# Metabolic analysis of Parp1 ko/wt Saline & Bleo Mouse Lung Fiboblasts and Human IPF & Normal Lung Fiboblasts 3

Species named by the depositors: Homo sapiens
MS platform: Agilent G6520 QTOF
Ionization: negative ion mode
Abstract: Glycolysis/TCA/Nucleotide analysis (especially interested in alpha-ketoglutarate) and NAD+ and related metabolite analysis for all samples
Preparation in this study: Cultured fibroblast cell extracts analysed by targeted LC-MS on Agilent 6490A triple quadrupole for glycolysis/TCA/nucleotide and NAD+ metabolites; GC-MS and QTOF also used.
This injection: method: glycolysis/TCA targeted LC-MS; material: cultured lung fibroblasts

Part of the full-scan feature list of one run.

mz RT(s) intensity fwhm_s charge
199.169 1068 5.8e2 30 -
136.889 1069 7.5e2 13 -
252.921 1069 5.5e2 9 -
229.011 1070 1.0e3 14 -
314.901 1070 7.7e2 12 -
252.923 1071 5.6e2 11 -
270.940 1071 5.5e2 14 -
396.864 1072 6.0e2 23 -
116.970 1073 1.1e3 67 -
223.022 1073 7.5e2 14 -
958.235 1073 6.8e2 8 -
269.244 1073 6.0e2 19 -
281.250 1073 5.3e2 6 -
978.976 1074 6.9e2 65 -
305.025 1074 5.5e2 10 -
212.931 1074 5.0e2 18 -
177.041 1075 5.3e2 6 -
192.956 1076 7.2e2 17 -
219.843 1076 5.9e2 15 -
276.932 1076 5.4e2 10 -
143.107 1077 1.0e3 64 -
115.073 1077 8.1e2 30 -
693.973 1078 5.0e2 13 -
489.277 1079 8.5e2 25 -
270.935 1080 5.5e2 8 -
263.053 1081 7.1e2 29 -
265.039 1081 6.9e2 6 -
287.918 1081 5.5e2 11 -
193.053 1082 9.7e2 61 -
227.201 1082 9.4e2 22 -
292.891 1082 7.8e2 25 -
332.911 1082 7.0e2 12 -
335.899 1083 6.0e2 23 -
325.018 1083 5.7e2 6 -
287.912 1084 8.4e2 19 -
235.181 1084 6.6e2 27 -
635.353 1084 6.1e2 34 -
284.267 1085 1.1e3 43 -
233.924 1085 1.1e3 15 -
332.916 1085 8.4e2 43 -
314.909 1085 7.1e2 21 -
503.275 1085 6.3e2 39 -
364.886 1085 6.1e2 36 -
310.899 1086 6.8e2 28 -
208.069 1087 8.9e2 10 -
193.055 1087 7.9e2 11 -
755.983 1088 1.0e3 86 -
197.808 1088 6.2e2 18 -
709.941 1088 5.2e2 19 -
352.857 1089 6.3e2 18 -
909.050 1089 5.7e2 13 -
121.033 1090 8.7e2 8 -
255.822 1090 7.7e2 52 -
259.920 1090 6.6e2 23 -
214.914 1090 5.0e2 15 -
162.839 1090 5.0e2 9 -
195.812 1091 6.4e2 9 -
1007.992 1091 6.1e2 33 -
265.042 1091 5.7e2 7 -
433.297 1091 5.5e2 10 -
270.932 1091 5.3e2 4 -
350.858 1092 9.8e2 18 -
192.910 1092 7.4e2 27 -
129.089 1092 5.8e2 21 -
137.892 1093 5.3e2 12 -
233.922 1094 9.1e2 11 -
132.898 1094 8.5e2 12 -
260.919 1094 4.9e2 10 -
396.863 1095 5.1e2 12 -
257.922 1096 6.8e2 12 -
192.913 1096 6.5e2 8 -
314.904 1096 5.4e2 11 -
417.070 1096 5.1e2 26 -
513.296 1096 5.0e2 17 -
274.882 1097 8.1e2 27 -
153.869 1097 6.3e2 12 -
171.136 1098 9.4e2 27 -
197.809 1098 4.9e2 5 -
325.015 1099 5.4e2 12 -
305.019 1100 1.1e3 10 -
195.031 1100 7.9e2 38 -
940.000 1100 7.6e2 82 -
281.246 1100 7.4e2 65 -
223.018 1100 5.5e2 8 -
1010.019 1100 5.3e2 19 -
250.982 1100 5.0e2 8 -
285.095 1101 9.3e2 11 -
227.198 1101 7.8e2 12 -
199.170 1101 5.1e2 6 -
311.910 1102 5.4e2 40 -
984.014 1103 1.0e3 9 -
1007.992 1103 5.7e2 7 -
709.936 1103 5.7e2 14 -
176.982 1103 5.3e2 16 -
387.018 1104 5.4e2 9 -
257.927 1105 6.8e2 12 -
130.087 1105 5.3e2 28 -
747.086 1107 6.4e2 7 -
265.041 1107 5.0e2 14 -
332.911 1108 7.6e2 7 -
